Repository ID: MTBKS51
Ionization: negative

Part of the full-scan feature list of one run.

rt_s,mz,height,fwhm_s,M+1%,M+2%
1060,451.342,4.8e1,10,-,-
1062,697.490,3.0e2,6,52,20
1062,719.471,5.0e1,5,-,-
1063,117.925,5.3e1,12,-,-
1064,199.855,5.5e1,6,-,-
1069,816.567,7.2e1,3,-,-
1069,188.893,1.2e3,2,-,-
1069,114.940,2.6e2,2,-,-
1069,332.790,2.1e2,2,-,-
1069,699.628,1.8e2,2,-,-
1069,145.932,9.8e1,3,-,-
1069,157.934,9.5e1,4,-,-
1070,180.863,6.3e2,2,-,-
1070,178.866,5.4e2,2,-,-
1070,182.861,4.9e2,2,-,-
1070,138.871,3.2e2,3,-,-
1070,326.768,2.5e2,3,-,-
1070,184.862,1.8e2,2,-,-
1070,207.933,1.2e2,2,-,-
1070,170.834,6.2e2,3,-,-
1070,172.832,5.0e2,4,-,-
1070,174.832,3.0e2,2,-,-
1070,140.871,1.4e2,3,-,-
1070,176.833,9.3e1,3,-,-
1071,102.950,9.4e1,3,-,-
1071,135.903,6.5e1,2,-,-
1071,206.832,5.8e1,3,-,-
1072,127.873,1.3e2,7,-,-
1072,134.895,1.9e2,2,-,-
1072,241.797,1.4e2,4,-,-
1072,198.813,8.1e1,3,-,-
1072,163.846,5.8e1,6,-,-
1072,312.744,5.7e1,4,-,-
1073,201.804,2.8e2,3,-,-
1073,158.850,1.2e2,2,-,-
1073,267.746,8.0e1,2,-,-
1073,269.743,7.7e1,2,-,-
1073,166.836,7.4e1,3,-,-
1073,196.816,5.1e1,2,-,-
1073,161.849,4.8e1,3,-,-
